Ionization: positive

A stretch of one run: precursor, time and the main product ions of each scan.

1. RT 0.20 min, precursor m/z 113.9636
m/z 86.0601 / 58; 90.9477 / 1000; 91.0574 / 187; 108.9582 / 265; 113.9637 / 347.

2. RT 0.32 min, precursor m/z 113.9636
m/z 86.0603 / 126; 90.9477 / 1000; 91.0574 / 261; 108.9582 / 247; 113.9636 / 325.

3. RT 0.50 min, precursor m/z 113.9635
m/z 84.9596 / 32; 86.0603 / 85; 90.9477 / 1000; 91.0574 / 310; 108.9582 / 279; 113.9636 / 385.

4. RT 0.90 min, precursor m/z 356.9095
m/z 90.9766 / 1000; 220.9347 / 812; 288.9214 / 344.

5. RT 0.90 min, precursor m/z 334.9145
m/z 90.9766 / 1000; 129.1410 / 728; 261.2497 / 636.

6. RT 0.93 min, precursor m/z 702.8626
m/z 90.9766 / 262; 158.9642 / 318; 226.9516 / 1000; 362.9268 / 230; 430.9153 / 104.

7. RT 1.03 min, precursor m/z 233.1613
m/z 116.0819 / 327; 118.0862 / 1000; 166.9460 / 43; 184.9562 / 54; 194.9405 / 224; 212.9513 / 156.

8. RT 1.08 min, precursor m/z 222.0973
m/z 81.0337 / 298; 84.0446 / 670; 84.0806 / 132; 86.0965 / 130; 96.0443 / 536; 97.0286 / 136; 98.0601 / 586; 99.0443 / 134; 102.0550 / 220; 108.0445 / 430; 115.0212 / 140; 118.0500 / 678; 119.0488 / 415; 126.0547 / 1000; 127.0391 / 265; 130.0499 / 340; 131.0534 / 125; 144.0655 / 626; 148.0609 / 549; 154.0865 / 133; 162.0764 / 334; 163.0389 / 282; 178.1233 / 325; 184.0730 / 235; 186.0762 / 629; 204.0875 / 843; 204.1232 / 239; 222.0989 / 754.

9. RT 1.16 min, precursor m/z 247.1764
m/z 112.0869 / 133; 118.0862 / 1000; 130.0975 / 450.

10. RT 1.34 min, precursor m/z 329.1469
m/z 116.0706 / 157; 136.0618 / 56; 142.0862 / 37; 152.0470 / 42; 160.0969 / 1000; 170.0577 / 520.

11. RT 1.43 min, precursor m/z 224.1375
m/z 81.0337 / 39; 99.0440 / 156; 109.0509 / 220; 121.0508 / 51; 126.0773 / 76; 145.0512 / 35; 155.9746 / 66; 177.9565 / 43; 200.9722 / 54; 207.0877 / 1000; 224.1375 / 272.

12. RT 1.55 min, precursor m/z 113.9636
m/z 82.0175 / 37; 86.0601 / 376; 90.9477 / 1000; 91.0006 / 71; 91.0227 / 207; 91.0573 / 252; 96.0445 / 168; 96.0806 / 35; 97.0284 / 432; 108.9583 / 214; 113.9637 / 354.

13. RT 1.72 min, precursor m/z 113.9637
m/z 77.0075 / 152; 81.9994 / 43; 86.0601 / 214; 90.9477 / 1000; 91.0004 / 35; 91.0048 / 253; 91.0573 / 303; 96.0443 / 295; 96.0806 / 38; 97.0284 / 109; 98.9753 / 102; 100.0103 / 151; 108.9583 / 258; 113.9635 / 294.

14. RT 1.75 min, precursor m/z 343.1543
m/z 105.0335 / 752; 140.0682 / 320; 163.0754 / 1000.

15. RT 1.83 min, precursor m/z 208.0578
m/z 84.9597 / 145; 99.0507 / 21; 143.9971 / 51; 159.0326 / 33; 162.0769 / 32; 162.0912 / 33; 166.9453 / 27; 184.9689 / 85; 190.0717 / 33; 190.1073 / 153; 208.0580 / 1000.

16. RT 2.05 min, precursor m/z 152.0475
m/z 83.0493 / 15; 110.0602 / 46; 110.9753 / 41; 124.0757 / 31; 128.9858 / 138; 129.0199 / 21; 134.0600 / 23; 146.9965 / 360; 152.0473 / 1000.

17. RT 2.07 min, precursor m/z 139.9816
m/z 80.9452 / 140; 98.0602 / 32; 98.9555 / 60; 111.9682 / 34; 112.0393 / 44; 112.0758 / 72; 116.9658 / 1000; 122.0601 / 42; 139.9821 / 583.

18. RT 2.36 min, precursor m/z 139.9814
m/z 80.9452 / 140; 98.9555 / 45; 111.9682 / 35; 112.0394 / 50; 116.9659 / 1000; 139.9821 / 544.

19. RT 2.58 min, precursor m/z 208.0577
m/z 84.9597 / 193; 108.0111 / 34; 143.9967 / 71; 161.9619 / 35; 162.0751 / 38; 166.9454 / 67; 184.9558 / 194; 184.9699 / 77; 186.9355 / 61; 189.9606 / 144; 190.0714 / 61; 190.0867 / 124; 190.1071 / 207; 190.1220 / 47; 192.9449 / 78; 208.0579 / 1000.

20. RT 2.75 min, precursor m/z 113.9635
m/z 79.0178 / 36; 79.0545 / 48; 82.0288 / 38; 86.0601 / 303; 90.9477 / 1000; 91.0003 / 33; 91.0574 / 432; 96.0163 / 34; 96.0444 / 149; 97.0285 / 223; 108.9583 / 245; 113.9636 / 392.

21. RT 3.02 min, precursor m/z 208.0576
m/z 84.9597 / 68; 136.9424 / 44; 136.9527 / 87; 166.9462 / 69; 172.0968 / 59; 184.9560 / 140; 184.9697 / 169; 189.9607 / 69; 190.0857 / 41; 190.1072 / 323; 192.9451 / 103; 195.9637 / 48; 208.0580 / 1000.

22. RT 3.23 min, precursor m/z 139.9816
m/z 80.9452 / 130; 98.9552 / 47; 114.0888 / 31; 116.9659 / 1000; 139.9821 / 519.

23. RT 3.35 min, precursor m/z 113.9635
m/z 84.9601 / 34; 86.0602 / 174; 90.9477 / 1000; 91.0007 / 35; 91.0574 / 423; 96.0443 / 92; 96.0805 / 35; 97.0285 / 117; 105.0386 / 34; 108.9584 / 249; 113.9637 / 348.

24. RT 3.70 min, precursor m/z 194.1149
m/z 107.0493 / 49; 135.0440 / 632; 142.9782 / 23; 170.9743 / 27; 176.1189 / 56; 194.1173 / 1000.

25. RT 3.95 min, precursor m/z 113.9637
m/z 79.0545 / 36; 82.0290 / 37; 86.0601 / 162; 90.9477 / 1000; 91.0573 / 424; 96.0444 / 105; 96.0806 / 31; 97.0288 / 44; 105.0385 / 55; 108.9584 / 239; 113.9637 / 318.

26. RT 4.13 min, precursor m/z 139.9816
m/z 80.9453 / 150; 98.9556 / 54; 111.9685 / 38; 112.0756 / 41; 116.9660 / 1000; 122.0601 / 30; 139.9821 / 517.

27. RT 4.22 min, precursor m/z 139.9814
m/z 80.9452 / 126; 98.9557 / 44; 111.9684 / 32; 112.0757 / 70; 116.9660 / 1000; 122.0598 / 39; 139.9822 / 520.

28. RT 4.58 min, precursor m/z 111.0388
m/z 79.0180 / 1000; 83.0492 / 57; 88.0043 / 566; 88.0232 / 467; 94.0288 / 34; 97.0095 / 342.

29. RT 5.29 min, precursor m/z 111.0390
m/z 79.0180 / 838; 83.0492 / 50; 88.0043 / 1000; 88.0232 / 407; 97.0095 / 606.

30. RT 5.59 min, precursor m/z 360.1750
m/z 86.0966 / 592; 105.0335 / 131; 118.0864 / 44; 154.0862 / 557; 163.0754 / 367; 171.1127 / 61; 172.0968 / 1000; 189.1232 / 67; 197.1283 / 58; 199.1802 / 221; 215.1389 / 57; 227.1748 / 88; 342.2021 / 56; 343.1874 / 71.
